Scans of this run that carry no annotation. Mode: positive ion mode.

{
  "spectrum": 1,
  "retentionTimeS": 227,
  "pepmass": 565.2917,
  "mz": [104.0526, 110.0736, 120.0818, 126.0917, 129.1041, 136.0793, 159.0908, 164.0737, 177.1055, 182.0838, 185.0582, 201.1218, 215.1432, 217.0832, 281.1137, 325.1885, 347.1601, 565.2922],
  "i": [115, 83, 144, 84, 193, 154, 120, 211, 114, 136, 84, 84, 153, 94, 79, 95, 80, 999]
}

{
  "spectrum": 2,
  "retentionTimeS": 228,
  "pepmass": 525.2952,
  "mz": [120.0821, 129.1041, 136.0778, 159.0944, 164.0705, 182.0832, 185.0923, 187.1116, 201.1222, 207.1151, 215.1404, 227.1049, 229.1559, 230.1157, 263.1397, 279.1416, 312.2015, 525.2969],
  "i": [81, 47, 96, 71, 28, 37, 28, 52, 44, 27, 54, 32, 68, 32, 40, 26, 44, 999]
}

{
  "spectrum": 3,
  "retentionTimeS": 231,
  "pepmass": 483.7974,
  "mz": [110.0751, 120.0822, 129.1051, 136.0768, 137.0788, 159.0924, 175.1224, 183.1174, 186.1313, 197.1291, 201.1244, 203.0622, 208.1061, 215.1431, 229.1572, 263.1450, 325.1667, 357.1197],
  "i": [291, 778, 699, 720, 314, 385, 336, 311, 480, 304, 489, 286, 305, 999, 343, 282, 327, 314]
}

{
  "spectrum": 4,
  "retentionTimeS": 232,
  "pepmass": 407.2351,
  "mz": [102.0572, 103.0545, 120.0828, 121.0832, 129.0683, 129.1037, 130.0670, 141.0684, 166.0888, 169.1364, 180.1049, 196.1473, 197.1308, 214.1554, 224.1431, 231.1146, 249.1275, 389.2210],
  "i": [135, 136, 999, 149, 160, 193, 133, 161, 516, 175, 150, 746, 774, 260, 243, 177, 156, 142]
}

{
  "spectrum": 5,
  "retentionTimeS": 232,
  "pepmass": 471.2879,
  "mz": [102.0570, 120.0826, 129.0658, 132.1029, 155.0839, 166.0560, 168.1016, 169.0631, 183.1497, 185.1682, 197.1311, 201.1249, 215.1408, 228.1371, 229.1579, 230.1613, 231.1680, 243.1334],
  "i": [150, 153, 140, 110, 102, 129, 95, 104, 130, 115, 141, 96, 397, 234, 999, 150, 96, 113]
}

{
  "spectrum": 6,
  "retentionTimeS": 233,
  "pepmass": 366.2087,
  "mz": [103.0567, 105.0726, 110.0725, 120.0825, 121.0872, 129.1047, 132.0836, 134.0998, 144.0819, 146.0956, 162.0932, 163.0960, 173.1306, 180.1055, 195.0880, 207.1147, 208.1194, 279.1757],
  "i": [40, 34, 49, 928, 87, 49, 33, 41, 288, 43, 277, 41, 58, 36, 38, 999, 164, 35]
}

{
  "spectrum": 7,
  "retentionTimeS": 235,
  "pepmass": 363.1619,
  "mz": [110.0711, 120.0831, 129.1030, 136.0775, 144.0831, 152.0726, 153.0736, 162.0920, 166.0876, 173.1319, 194.0837, 194.1181, 207.1146, 223.1564, 238.1354, 256.1017, 293.0759, 308.0959],
  "i": [176, 387, 180, 148, 123, 999, 116, 114, 319, 107, 621, 112, 197, 122, 136, 155, 110, 133]
}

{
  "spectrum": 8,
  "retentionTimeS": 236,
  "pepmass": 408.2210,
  "mz": [102.0569, 110.0706, 120.0829, 121.0858, 129.0677, 129.1033, 136.0780, 166.0885, 170.1214, 180.1030, 197.1320, 215.1427, 216.1448, 231.1162, 243.1376, 249.1298, 249.1653, 295.1661],
  "i": [186, 96, 768, 95, 75, 89, 592, 452, 80, 98, 515, 999, 166, 110, 132, 96, 166, 76]
}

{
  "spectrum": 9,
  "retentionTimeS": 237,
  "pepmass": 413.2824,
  "mz": [120.0830, 126.0945, 129.1046, 136.0785, 157.1367, 158.1384, 183.1516, 185.1345, 186.1267, 213.0904, 216.1086, 229.1581, 230.1620, 231.1641, 255.1172, 273.1289, 290.1443, 291.1444],
  "i": [68, 33, 100, 48, 249, 38, 40, 64, 58, 33, 34, 999, 133, 40, 36, 46, 124, 50]
}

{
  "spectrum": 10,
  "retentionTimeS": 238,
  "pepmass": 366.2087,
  "mz": [120.0833, 121.0851, 128.1093, 129.1039, 166.0886, 173.1312, 174.1350, 201.1281, 207.1176, 217.1051, 279.1720],
  "i": [178, 24, 115, 27, 85, 999, 47, 48, 36, 22, 30]
}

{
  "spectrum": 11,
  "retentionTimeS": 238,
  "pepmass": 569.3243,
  "mz": [120.0838, 129.1033, 130.0688, 132.1055, 136.0767, 152.0751, 164.0747, 182.0861, 200.1443, 215.1424, 226.1576, 229.0830, 229.1593, 231.1012, 241.1319, 245.1202, 322.1471, 569.3256],
  "i": [170, 100, 95, 67, 134, 68, 73, 69, 86, 84, 68, 79, 171, 93, 66, 73, 67, 999]
}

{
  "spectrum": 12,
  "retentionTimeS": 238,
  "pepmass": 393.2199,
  "mz": [98.0271, 120.0833, 121.0888, 129.1053, 130.0681, 138.0950, 141.1051, 155.1207, 156.1032, 159.0972, 164.0724, 166.0896, 175.0912, 183.1144, 200.1429, 201.1279, 217.1006, 250.1095],
  "i": [89, 999, 101, 95, 117, 125, 356, 321, 106, 197, 87, 367, 132, 324, 818, 186, 138, 88]
}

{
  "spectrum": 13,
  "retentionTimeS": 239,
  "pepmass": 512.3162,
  "mz": [110.0718, 120.0822, 129.1048, 136.0783, 137.0828, 159.0914, 180.1044, 187.1111, 199.1077, 215.1436, 227.1080, 229.1584, 247.1128, 272.1324, 372.1318, 387.1637, 388.1601, 487.2209],
  "i": [204, 473, 421, 377, 192, 187, 213, 226, 273, 285, 311, 574, 279, 201, 184, 999, 357, 185]
}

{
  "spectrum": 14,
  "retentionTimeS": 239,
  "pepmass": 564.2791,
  "mz": [120.0830, 129.1043, 136.0784, 181.0629, 199.0749, 217.0867, 217.1220, 219.1542, 226.1593, 227.1624, 237.1270, 245.0812, 247.1477, 277.1257, 328.1176, 355.2043, 520.2845, 521.2895],
  "i": [391, 664, 372, 257, 150, 999, 635, 461, 587, 158, 431, 473, 265, 213, 201, 316, 450, 165]
}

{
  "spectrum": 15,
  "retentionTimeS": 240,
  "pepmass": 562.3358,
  "mz": [110.0750, 120.0837, 129.1049, 136.0793, 166.0885, 180.1036, 181.0636, 217.0871, 217.1233, 219.1542, 226.1582, 235.1147, 237.1282, 245.0793, 247.1489, 350.1434, 355.2033, 520.2875],
  "i": [346, 550, 792, 343, 303, 315, 327, 999, 928, 667, 852, 300, 374, 539, 383, 263, 341, 406]
}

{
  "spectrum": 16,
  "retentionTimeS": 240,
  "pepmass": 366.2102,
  "mz": [120.0836, 128.1106, 129.1040, 132.0829, 136.0799, 144.0812, 150.0922, 162.0920, 166.0876, 168.1063, 173.1319, 207.1175, 219.1547, 221.1288, 226.1561, 239.1451, 261.1082, 364.2281],
  "i": [549, 146, 186, 107, 125, 104, 111, 118, 119, 180, 999, 276, 126, 106, 160, 244, 155, 206]
}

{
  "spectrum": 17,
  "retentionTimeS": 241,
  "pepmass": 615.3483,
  "mz": [157.0998, 167.0847, 173.1313, 185.0955, 186.0984, 201.1270, 202.1283, 203.1425, 229.1226, 252.1748, 280.1713, 290.1753, 298.1816, 369.2208, 387.2317, 388.2331, 395.1999, 413.2121],
  "i": [431, 626, 184, 853, 88, 830, 113, 343, 176, 93, 516, 152, 270, 125, 999, 248, 163, 126]
}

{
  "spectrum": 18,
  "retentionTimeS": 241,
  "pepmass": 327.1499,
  "mz": [110.0744, 120.0824, 129.1031, 130.0706, 136.0791, 137.0648, 159.0917, 164.0732, 165.0724, 182.0848, 186.0862, 201.1277, 237.1253, 244.1293, 249.0925, 304.1408, 306.1148, 323.1457],
  "i": [348, 252, 412, 215, 999, 317, 173, 706, 207, 303, 197, 175, 274, 185, 212, 204, 177, 192]
}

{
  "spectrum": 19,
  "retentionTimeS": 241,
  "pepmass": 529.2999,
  "mz": [110.0728, 120.0820, 129.1029, 133.0336, 136.0783, 150.0629, 173.1316, 185.1681, 187.1131, 201.1269, 207.1087, 209.1022, 211.1094, 215.1425, 227.1057, 229.1191, 229.1578, 369.2683],
  "i": [409, 493, 611, 347, 503, 486, 425, 503, 503, 482, 395, 343, 343, 999, 628, 343, 791, 390]
}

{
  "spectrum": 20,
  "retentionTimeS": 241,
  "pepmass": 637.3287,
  "mz": [110.0752, 120.0827, 129.1048, 166.0861, 215.1379, 217.0876, 229.1543, 231.1016, 243.1399, 249.1626, 277.1215, 338.1752, 409.2148, 451.2575, 520.2803, 522.2975, 566.2943, 637.3297],
  "i": [92, 249, 142, 90, 107, 80, 97, 91, 122, 105, 106, 87, 103, 88, 125, 199, 276, 999]
}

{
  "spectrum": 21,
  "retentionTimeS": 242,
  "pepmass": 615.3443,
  "mz": [157.0984, 167.0831, 173.1309, 185.0945, 186.0961, 201.1257, 202.1260, 203.1411, 229.1199, 252.1729, 280.1679, 281.1716, 290.1730, 298.1809, 369.2171, 387.2290, 388.2317, 395.1990],
  "i": [417, 712, 276, 761, 149, 966, 139, 306, 231, 90, 427, 103, 176, 353, 138, 999, 251, 168]
}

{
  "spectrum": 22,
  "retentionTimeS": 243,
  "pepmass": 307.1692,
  "mz": [106.0645, 110.0987, 120.0820, 121.0911, 136.0780, 136.1160, 138.0925, 157.0960, 162.0901, 163.1011, 164.0721, 170.0862, 173.1308, 180.1035, 181.1084, 182.1087, 201.1253, 232.1184],
  "i": [53, 67, 221, 64, 306, 72, 186, 57, 70, 65, 368, 51, 52, 999, 201, 53, 103, 84]
}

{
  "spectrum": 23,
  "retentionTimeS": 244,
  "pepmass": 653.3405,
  "mz": [110.0745, 120.0805, 129.1023, 136.0791, 166.0889, 180.1241, 185.0968, 187.1457, 213.1591, 215.1388, 227.0994, 229.1170, 229.1587, 233.1651, 272.1686, 303.1688, 385.2542, 653.3419],
  "i": [65, 125, 108, 134, 65, 62, 66, 122, 65, 141, 74, 76, 122, 118, 136, 64, 74, 999]
}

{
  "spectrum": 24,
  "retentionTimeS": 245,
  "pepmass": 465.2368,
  "mz": [120.0824, 128.0716, 129.1031, 136.0764, 141.0659, 143.1185, 158.0852, 159.0777, 166.0882, 180.1019, 183.1156, 187.0706, 201.1243, 262.1123, 279.1713, 302.1537, 446.3311, 447.3327],
  "i": [914, 186, 256, 241, 405, 234, 184, 325, 428, 167, 231, 322, 507, 169, 363, 302, 999, 425]
}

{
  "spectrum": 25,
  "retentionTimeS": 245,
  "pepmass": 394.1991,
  "mz": [103.0529, 110.0742, 120.0815, 129.1020, 130.0677, 132.1038, 136.0757, 156.1024, 159.0921, 173.1277, 175.1142, 181.1388, 200.1394, 201.1208, 215.1345, 229.1580, 235.1079, 243.1338],
  "i": [150, 163, 999, 230, 164, 157, 286, 159, 147, 285, 160, 162, 189, 202, 152, 147, 345, 156]
}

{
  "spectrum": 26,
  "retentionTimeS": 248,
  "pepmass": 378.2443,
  "mz": [103.0560, 110.0750, 120.0829, 121.0853, 132.1031, 134.0978, 136.0779, 172.1188, 176.1058, 180.1037, 188.0748, 219.1525, 220.1594, 229.1597, 233.1685, 247.1457, 279.1747, 280.1785],
  "i": [39, 39, 999, 107, 25, 29, 45, 39, 26, 28, 26, 200, 33, 27, 30, 26, 115, 24]
}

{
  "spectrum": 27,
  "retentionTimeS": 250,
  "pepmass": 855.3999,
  "mz": [120.0834, 129.1046, 155.0840, 173.1264, 187.1427, 226.1205, 229.1581, 246.1484, 285.1277, 309.1891, 343.2000, 344.2016, 350.1373, 428.1806, 448.1725, 480.2190, 506.2596, 738.3236],
  "i": [310, 127, 184, 86, 122, 104, 152, 100, 90, 132, 999, 270, 277, 112, 87, 93, 97, 148]
}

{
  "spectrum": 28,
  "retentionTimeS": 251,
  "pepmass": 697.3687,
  "mz": [129.1024, 136.0761, 166.0874, 175.1203, 182.0843, 201.1211, 213.1001, 215.1387, 229.1253, 244.1351, 247.1091, 248.1266, 286.1813, 291.1779, 330.1816, 335.1402, 481.3018, 697.3696],
  "i": [17, 25, 14, 15, 17, 16, 15, 30, 17, 13, 20, 14, 14, 15, 15, 13, 14, 999]
}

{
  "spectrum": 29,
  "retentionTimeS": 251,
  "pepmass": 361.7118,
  "mz": [120.0819, 121.0842, 128.1075, 129.1032, 130.1034, 136.0755, 173.1298, 180.1042, 183.1117, 184.1084, 198.1277, 209.0942, 226.1206, 231.1498, 244.1306, 258.1586, 304.1683, 345.1893],
  "i": [428, 100, 183, 999, 138, 126, 680, 94, 147, 199, 76, 408, 361, 76, 207, 83, 91, 75]
}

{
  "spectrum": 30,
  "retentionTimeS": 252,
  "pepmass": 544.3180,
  "mz": [120.0848, 129.1055, 136.0808, 146.0654, 157.1023, 159.0965, 164.0767, 167.0868, 180.1083, 185.0989, 187.1133, 201.1286, 215.1447, 219.1409, 229.1584, 298.1850, 316.1972, 317.1976],
  "i": [279, 202, 203, 245, 386, 159, 159, 160, 180, 657, 265, 559, 236, 375, 183, 190, 999, 185]
}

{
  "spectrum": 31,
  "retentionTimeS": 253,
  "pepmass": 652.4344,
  "mz": [102.0580, 120.0847, 129.1051, 133.0906, 136.0806, 164.0761, 165.0781, 177.1188, 180.1071, 182.0869, 183.0893, 263.1482, 307.1756, 309.1962, 329.1582, 331.1743, 347.1703, 348.1681],
  "i": [125, 219, 154, 226, 330, 695, 156, 244, 183, 999, 181, 135, 161, 112, 271, 647, 819, 123]
}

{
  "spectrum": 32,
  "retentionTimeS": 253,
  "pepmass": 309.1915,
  "mz": [120.0846, 126.0956, 127.1007, 134.0994, 136.0806, 138.0964, 148.0810, 164.0750, 166.0914, 167.0947, 188.0730, 204.1062, 261.1108, 262.1140, 263.1830, 291.1821, 292.1845, 307.1207],
  "i": [98, 725, 158, 115, 142, 405, 154, 252, 999, 147, 87, 99, 364, 175, 81, 396, 113, 108]
}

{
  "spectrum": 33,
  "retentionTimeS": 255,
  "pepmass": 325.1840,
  "mz": [122.0642, 126.0942, 136.0789, 137.0822, 164.0744, 165.0772, 182.0855],
  "i": [24, 30, 643, 52, 999, 123, 148]
}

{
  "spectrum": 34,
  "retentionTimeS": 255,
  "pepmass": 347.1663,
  "mz": [110.0779, 120.0840, 124.0809, 129.1057, 139.0340, 143.1255, 150.0938, 160.1000, 164.0715, 180.1057, 186.1521, 190.0965, 256.0789, 314.0529, 317.0342, 318.0432, 332.0548, 347.1662],
  "i": [128, 299, 174, 421, 141, 138, 123, 130, 165, 999, 145, 145, 124, 168, 592, 151, 153, 502]
}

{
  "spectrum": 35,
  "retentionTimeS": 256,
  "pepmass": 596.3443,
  "mz": [110.0741, 120.0834, 129.1053, 136.0794, 159.0930, 178.1376, 185.0971, 211.1482, 213.1305, 223.1606, 226.1605, 251.1547, 346.2313, 361.2169, 364.2417, 371.1798, 458.2718, 596.3442],
  "i": [378, 189, 457, 139, 112, 207, 174, 137, 113, 999, 539, 567, 406, 141, 205, 135, 153, 102]
}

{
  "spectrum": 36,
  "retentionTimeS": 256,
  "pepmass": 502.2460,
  "mz": [110.0727, 120.0829, 129.1030, 132.0833, 136.0767, 159.0954, 164.0735, 166.0885, 187.1118, 196.1043, 226.1603, 229.1575, 230.1627, 256.0804, 263.1451, 302.1617, 309.1516, 321.1916],
  "i": [158, 296, 235, 147, 270, 211, 185, 155, 238, 211, 158, 999, 197, 154, 161, 150, 342, 356]
}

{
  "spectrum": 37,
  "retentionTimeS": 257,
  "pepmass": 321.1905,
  "mz": [108.0845, 126.0949, 132.0846, 136.0799, 137.0859, 150.0942, 160.0800, 164.0781, 168.1054, 178.0904, 180.1073, 182.1232, 195.0974, 196.1020, 197.1044, 234.1191, 276.1697, 321.1895],
  "i": [98, 56, 65, 45, 48, 112, 34, 39, 33, 148, 41, 42, 32, 999, 130, 84, 42, 79]
}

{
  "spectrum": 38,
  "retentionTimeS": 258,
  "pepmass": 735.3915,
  "mz": [120.0862, 129.1064, 133.0915, 172.0756, 177.1140, 187.1494, 215.1416, 233.1692, 284.0963, 334.1509, 341.1201, 358.1394, 442.1734, 487.2024, 488.1975, 505.2200, 590.3184, 719.4211],
  "i": [713, 374, 999, 323, 401, 310, 418, 533, 342, 308, 500, 472, 310, 313, 381, 395, 311, 340]
}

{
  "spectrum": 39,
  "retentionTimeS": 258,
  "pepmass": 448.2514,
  "mz": [102.0590, 103.0587, 120.0859, 121.0891, 129.1071, 130.1097, 136.0811, 166.0940, 180.1096, 217.0946, 229.1635, 230.1671, 231.1274, 235.1156, 245.0850, 263.1144, 276.1819, 392.1680],
  "i": [50, 108, 999, 115, 410, 36, 63, 41, 63, 110, 236, 38, 35, 83, 55, 54, 96, 36]
}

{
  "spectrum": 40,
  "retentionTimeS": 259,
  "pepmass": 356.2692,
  "mz": [98.1013, 99.0605, 100.1160, 110.0739, 120.0864, 127.1290, 136.0800, 150.0420, 155.1244, 183.1934, 184.1978, 196.1060, 199.1883, 211.1886, 212.1912, 214.0616, 239.1833, 243.1777],
  "i": [525, 78, 71, 114, 85, 162, 249, 79, 520, 999, 169, 108, 155, 592, 124, 103, 83, 130]
}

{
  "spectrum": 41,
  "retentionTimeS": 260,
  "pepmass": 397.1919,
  "mz": [117.0742, 118.0701, 130.0701, 131.0774, 132.0843, 144.0862, 146.1016, 162.0967, 164.0764, 190.0938, 191.0964, 235.1160, 351.1849, 352.1866, 353.1896, 397.1911],
  "i": [51, 176, 35, 46, 21, 59, 49, 31, 142, 766, 82, 22, 999, 183, 32, 80]
}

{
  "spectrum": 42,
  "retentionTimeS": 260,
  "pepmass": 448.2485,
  "mz": [103.0583, 120.0851, 121.0890, 129.1061, 130.1114, 132.0847, 136.0815, 159.0971, 160.0995, 166.0900, 168.1053, 170.0673, 180.1070, 217.0936, 229.1616, 235.1147, 245.0853, 276.1804],
  "i": [107, 999, 201, 388, 112, 99, 79, 186, 87, 91, 108, 114, 125, 121, 200, 116, 158, 79]
}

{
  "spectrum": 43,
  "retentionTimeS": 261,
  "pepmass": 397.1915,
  "mz": [91.0578, 117.0735, 118.0692, 119.0718, 130.0690, 131.0763, 132.0828, 144.0847, 146.1003, 162.0951, 164.0750, 190.0928, 191.0947, 235.1134, 351.1827, 352.1839, 353.1853, 397.1876],
  "i": [29, 91, 300, 24, 65, 78, 23, 99, 85, 54, 251, 999, 132, 33, 923, 265, 37, 78]
}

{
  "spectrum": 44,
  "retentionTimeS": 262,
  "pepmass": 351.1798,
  "mz": [120.0834, 128.0554, 130.0691, 136.0784, 137.0835, 144.0894, 180.1049, 185.1008, 190.0891, 191.0894, 194.1269, 196.1028, 201.1241, 241.1187, 247.1479, 305.2000, 334.2213, 351.1804],
  "i": [104, 113, 151, 309, 113, 104, 231, 158, 125, 122, 111, 999, 104, 106, 109, 146, 108, 118]
}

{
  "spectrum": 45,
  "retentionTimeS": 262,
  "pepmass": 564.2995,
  "mz": [110.0757, 120.0831, 129.1055, 136.0789, 146.0621, 159.0938, 176.1118, 180.1044, 188.0768, 205.1011, 226.1575, 233.1696, 235.1500, 263.1483, 302.1571, 303.1602, 339.2512, 472.2903],
  "i": [94, 266, 280, 206, 65, 71, 78, 102, 159, 189, 186, 73, 153, 133, 999, 292, 93, 151]
}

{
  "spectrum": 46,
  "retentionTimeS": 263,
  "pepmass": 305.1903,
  "mz": [120.0826, 121.0906, 122.1007, 124.0777, 133.0652, 134.1001, 135.1078, 136.0762, 136.1183, 138.0927, 147.0834, 162.0951, 164.0726, 180.1041, 181.1055, 259.0915, 261.1039, 261.1498],
  "i": [163, 189, 59, 39, 64, 51, 75, 97, 41, 175, 40, 82, 53, 999, 147, 53, 82, 52]
}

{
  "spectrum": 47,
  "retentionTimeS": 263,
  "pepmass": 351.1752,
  "mz": [110.0653, 120.0809, 129.1037, 130.0694, 138.0928, 144.0790, 151.0623, 159.0932, 163.0875, 166.0878, 180.1037, 181.1064, 182.1145, 187.0939, 196.0992, 201.1316, 208.1156, 223.1420],
  "i": [48, 195, 83, 63, 89, 52, 55, 65, 92, 68, 999, 306, 48, 50, 138, 80, 52, 63]
}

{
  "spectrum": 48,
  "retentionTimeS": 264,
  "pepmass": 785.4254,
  "mz": [120.0830, 129.1061, 136.0800, 159.0892, 180.1056, 187.1471, 215.1392, 244.1328, 263.1401, 272.1732, 288.2115, 307.1733, 351.1620, 355.2197, 385.2636, 498.3518, 623.3394, 785.4279],
  "i": [59, 42, 66, 30, 51, 66, 45, 33, 27, 39, 27, 27, 25, 37, 81, 37, 25, 999]
}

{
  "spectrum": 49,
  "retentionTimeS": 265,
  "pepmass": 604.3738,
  "mz": [120.0822, 136.0766, 155.0838, 159.0910, 180.1015, 185.1676, 199.1811, 215.1406, 216.1433, 227.1754, 229.1197, 229.1539, 230.1141, 243.1366, 261.1222, 263.1378, 279.1333, 378.2057],
  "i": [105, 256, 58, 76, 113, 98, 320, 999, 126, 165, 60, 71, 58, 90, 165, 129, 88, 135]
}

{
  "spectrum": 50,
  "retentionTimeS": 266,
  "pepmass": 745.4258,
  "mz": [129.1031, 136.0755, 150.0903, 180.1017, 182.0880, 183.1551, 199.1047, 226.1187, 229.1542, 244.0922, 263.1377, 264.1462, 286.1409, 291.1700, 303.1638, 356.1506, 742.4001, 745.4244],
  "i": [87, 54, 59, 128, 60, 70, 51, 61, 80, 50, 72, 69, 68, 60, 56, 50, 66, 999]
}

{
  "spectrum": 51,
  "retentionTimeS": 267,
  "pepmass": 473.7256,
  "mz": [110.0719, 120.0804, 122.0696, 133.0599, 167.0916, 178.0592, 180.1021, 195.0867, 200.1391, 201.1217, 213.0857, 228.1313, 229.1156, 229.1532, 230.1126, 308.1720, 388.1581, 423.1998],
  "i": [360, 866, 232, 245, 676, 543, 647, 999, 281, 393, 384, 220, 415, 212, 682, 212, 225, 462]
}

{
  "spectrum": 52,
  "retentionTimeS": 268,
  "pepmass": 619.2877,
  "mz": [110.0668, 120.0800, 126.0904, 129.0996, 130.0653, 136.0744, 175.0844, 215.1358, 229.1524, 230.1546, 234.1217, 245.0907, 262.1176, 291.1689, 309.1789, 331.1592, 514.2908, 571.3170],
  "i": [91, 501, 106, 122, 98, 514, 153, 133, 999, 157, 423, 112, 110, 201, 148, 93, 124, 219]
}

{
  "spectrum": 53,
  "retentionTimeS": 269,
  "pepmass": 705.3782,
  "mz": [110.0707, 120.0813, 136.0740, 182.0774, 190.0813, 199.1063, 207.1103, 227.1010, 228.1017, 235.1078, 243.1296, 245.1857, 340.1848, 351.1698, 397.1721, 398.1793, 471.2755, 472.2801],
  "i": [138, 200, 146, 143, 133, 461, 202, 895, 222, 176, 138, 169, 523, 618, 767, 414, 999, 266]
}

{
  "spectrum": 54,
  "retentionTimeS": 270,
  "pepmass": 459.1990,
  "mz": [106.0652, 120.0793, 148.0747, 164.0703, 166.0853, 167.0902, 180.1038, 185.1612, 199.1783, 227.1771, 230.1569, 274.0921, 275.0981, 334.1107, 335.1200, 343.1740, 399.1787, 459.1991],
  "i": [32, 35, 54, 47, 999, 174, 49, 29, 61, 45, 32, 277, 57, 56, 31, 28, 29, 33]
}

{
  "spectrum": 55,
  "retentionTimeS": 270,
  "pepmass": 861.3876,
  "mz": [120.0800, 129.1014, 130.0643, 136.0759, 141.1026, 159.0901, 166.0826, 180.0994, 191.1185, 214.1477, 229.1154, 334.1172, 340.1948, 413.2314, 484.2469, 854.1140, 854.2307, 861.3895],
  "i": [455, 303, 288, 360, 248, 714, 385, 243, 240, 271, 205, 211, 220, 206, 191, 238, 190, 999]
}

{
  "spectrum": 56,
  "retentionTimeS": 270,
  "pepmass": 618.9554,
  "mz": [110.0716, 120.0784, 129.1017, 136.0755, 137.0779, 159.0914, 180.1004, 187.1096, 201.1223, 226.1566, 229.1575, 234.1247, 245.0983, 262.1158, 291.1681, 361.1749, 477.9915, 540.0023],
  "i": [270, 703, 313, 691, 264, 473, 570, 252, 451, 262, 999, 751, 341, 247, 287, 260, 274, 298]
}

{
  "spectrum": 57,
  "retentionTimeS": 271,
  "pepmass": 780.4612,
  "mz": [120.0821, 129.1021, 133.0860, 136.0758, 164.0657, 177.1112, 180.1005, 182.0770, 187.1418, 211.1410, 226.1185, 243.1245, 293.1833, 343.1958, 344.1997, 385.2522, 410.2683, 438.2745],
  "i": [492, 479, 547, 405, 360, 330, 403, 560, 631, 499, 403, 339, 330, 999, 407, 647, 356, 516]
}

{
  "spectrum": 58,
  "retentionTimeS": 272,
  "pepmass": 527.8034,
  "mz": [129.1036, 130.0661, 157.0987, 159.0923, 185.0915, 199.1801, 201.1236, 226.1550, 229.1174, 233.1103, 256.1451, 284.1408, 286.1411, 313.1905, 341.1830, 414.7184, 415.2185, 458.2638],
  "i": [931, 238, 290, 336, 237, 779, 682, 999, 270, 261, 526, 418, 253, 289, 257, 381, 276, 431]
}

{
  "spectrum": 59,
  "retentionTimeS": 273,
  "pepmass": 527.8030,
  "mz": [120.0810, 125.0719, 129.1024, 139.0863, 157.0973, 159.0912, 180.0992, 199.1808, 201.1233, 226.1547, 227.1703, 229.1174, 256.1447, 284.1411, 286.1421, 341.1821, 414.7154, 458.2589],
  "i": [299, 226, 999, 222, 314, 280, 269, 927, 684, 581, 354, 392, 632, 249, 501, 298, 416, 455]
}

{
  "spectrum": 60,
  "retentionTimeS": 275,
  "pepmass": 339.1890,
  "mz": [122.0939, 124.0761, 126.0891, 136.0749, 137.0771, 138.0882, 160.0768, 164.0697, 165.0738, 168.1009, 180.0990, 182.0801, 191.0384, 195.1111, 214.1061, 221.0708, 235.1022, 274.1367],
  "i": [32, 43, 54, 580, 79, 50, 41, 999, 144, 52, 51, 234, 32, 36, 54, 35, 32, 35]
}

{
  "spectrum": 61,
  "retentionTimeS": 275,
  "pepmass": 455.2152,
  "mz": [102.0560, 129.1012, 135.0430, 136.0740, 138.0882, 150.0567, 164.0684, 166.0839, 180.1007, 185.1645, 197.1313, 211.1395, 229.1514, 258.1022, 289.1515, 439.1832, 440.1856, 455.2124],
  "i": [134, 122, 113, 172, 129, 156, 176, 114, 233, 228, 170, 122, 145, 121, 114, 199, 202, 999]
}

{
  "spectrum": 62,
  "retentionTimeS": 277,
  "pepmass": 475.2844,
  "mz": [120.0789, 121.0810, 129.0978, 168.1028, 173.1234, 180.0994, 195.0851, 201.1208, 219.1468, 220.1478, 229.1119, 229.1510, 230.1524, 245.1271, 247.1391, 271.2026, 307.1214, 460.2976],
  "i": [315, 41, 43, 37, 33, 120, 36, 70, 151, 54, 42, 999, 108, 32, 42, 36, 35, 83]
}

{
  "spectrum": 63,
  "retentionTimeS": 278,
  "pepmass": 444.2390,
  "mz": [134.0580, 136.0726, 150.0518, 152.0655, 154.0831, 166.0845, 168.0990, 180.0969, 227.1114, 228.1179, 229.1261, 241.1278, 299.1273, 301.1482, 302.1482, 317.1396, 318.1445, 444.2403],
  "i": [113, 122, 159, 205, 120, 132, 158, 208, 123, 93, 150, 232, 174, 999, 191, 233, 102, 141]
}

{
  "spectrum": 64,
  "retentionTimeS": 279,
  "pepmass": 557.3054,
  "mz": [110.0707, 120.0772, 129.0967, 136.0727, 138.0862, 157.1295, 180.0975, 183.1095, 201.1174, 211.0992, 227.1055, 230.1046, 244.0873, 244.1243, 268.1229, 283.1371, 310.1839, 458.2999],
  "i": [312, 850, 322, 379, 287, 246, 677, 448, 999, 280, 249, 236, 348, 273, 242, 300, 254, 261]
}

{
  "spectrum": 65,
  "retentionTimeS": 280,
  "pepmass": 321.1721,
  "mz": [108.0784, 120.0787, 121.0862, 124.0729, 138.0876, 150.0871, 156.0992, 166.0824, 168.0973, 180.0965, 196.0913, 206.1116, 218.1127, 232.0908, 245.1568, 276.1123, 305.1771, 321.1691],
  "i": [651, 124, 79, 93, 274, 169, 137, 196, 450, 999, 161, 82, 87, 116, 265, 100, 76, 80]
}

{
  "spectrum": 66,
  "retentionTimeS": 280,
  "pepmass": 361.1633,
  "mz": [126.0887, 130.0541, 130.0845, 136.0714, 148.0700, 160.1091, 170.0949, 180.0942, 182.0736, 200.0875, 204.0580, 205.0541, 243.0904, 273.1176, 274.1129, 301.1056, 344.1606, 361.1647],
  "i": [123, 121, 108, 147, 352, 134, 121, 119, 112, 132, 999, 104, 106, 125, 116, 164, 120, 939]
}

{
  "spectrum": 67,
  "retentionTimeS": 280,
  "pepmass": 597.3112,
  "mz": [120.0779, 128.0713, 136.0712, 164.0654, 180.0960, 182.0750, 305.1408, 343.1591, 345.1715, 346.1750, 470.2519, 471.2596, 472.2303, 472.3025, 473.2362, 474.2345, 595.3080, 597.3130],
  "i": [71, 83, 119, 109, 272, 209, 70, 90, 703, 146, 504, 159, 938, 73, 252, 67, 88, 999]
}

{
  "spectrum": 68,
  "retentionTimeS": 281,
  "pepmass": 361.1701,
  "mz": [103.0590, 120.0798, 136.0775, 138.0901, 148.0687, 164.1047, 177.0935, 180.0985, 196.0814, 204.0588, 205.0620, 220.1328, 243.1132, 246.0643, 255.1288, 264.1775, 343.1670, 361.1683],
  "i": [169, 291, 157, 157, 305, 157, 153, 214, 161, 999, 186, 161, 154, 175, 169, 160, 153, 490]
}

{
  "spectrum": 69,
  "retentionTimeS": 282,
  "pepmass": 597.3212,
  "mz": [110.0721, 120.0791, 129.1036, 130.0658, 136.0747, 159.0882, 171.1131, 180.0984, 213.1228, 343.1545, 344.1634, 345.1784, 468.2392, 470.2572, 471.2626, 472.2451, 473.2376, 597.3251],
  "i": [341, 402, 266, 226, 291, 387, 207, 999, 246, 302, 256, 482, 256, 332, 288, 423, 227, 679]
}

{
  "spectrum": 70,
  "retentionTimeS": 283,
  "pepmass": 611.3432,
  "mz": [166.0845, 180.1032, 182.0816, 233.1662, 343.1664, 344.1732, 345.1812, 346.1854, 350.1749, 468.2506, 470.2671, 471.2631, 484.2488, 485.2506, 486.2614, 487.2633, 609.3333, 611.3445],
  "i": [176, 317, 151, 121, 268, 690, 999, 224, 112, 195, 693, 192, 132, 247, 476, 110, 408, 768]
}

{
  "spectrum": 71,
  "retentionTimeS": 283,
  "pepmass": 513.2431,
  "mz": [110.0709, 120.0786, 126.0911, 129.1039, 136.0753, 164.0721, 166.0612, 168.1180, 180.1026, 182.0817, 229.1576, 235.1223, 283.1439, 342.1462, 343.1674, 345.1888, 414.3335, 497.2183],
  "i": [228, 388, 170, 231, 999, 166, 261, 148, 509, 237, 385, 247, 335, 139, 161, 141, 282, 165]
}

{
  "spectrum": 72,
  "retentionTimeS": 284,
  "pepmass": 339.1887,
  "mz": [126.0915, 136.0746, 137.0784, 164.0692, 165.0722, 182.0799],
  "i": [25, 437, 27, 999, 101, 202]
}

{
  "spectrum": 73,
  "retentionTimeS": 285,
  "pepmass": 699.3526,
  "mz": [120.0806, 129.1023, 130.0645, 136.0740, 143.1186, 164.0694, 180.1007, 182.0784, 221.0927, 229.1554, 230.1570, 243.1392, 298.1053, 306.1808, 345.1498, 361.1694, 362.1754, 370.1369],
  "i": [63, 143, 50, 87, 62, 67, 153, 85, 51, 60, 59, 52, 54, 50, 52, 999, 204, 55]
}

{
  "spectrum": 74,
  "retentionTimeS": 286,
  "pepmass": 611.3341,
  "mz": [166.0833, 180.0984, 343.1604, 344.1666, 345.1755, 346.1783, 347.1811, 468.2424, 469.2450, 470.2581, 471.2603, 472.2622, 486.2527, 487.2561, 488.2564, 591.3082, 609.3163, 611.3345],
  "i": [76, 63, 147, 172, 797, 175, 26, 32, 24, 695, 271, 42, 598, 220, 30, 28, 65, 999]
}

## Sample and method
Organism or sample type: Homo sapiens
Instrument: maXis
Study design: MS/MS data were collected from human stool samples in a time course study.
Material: stool
Method: maXis instrument, MS/MS
Title: Human Stool Study from Human Stool
Repository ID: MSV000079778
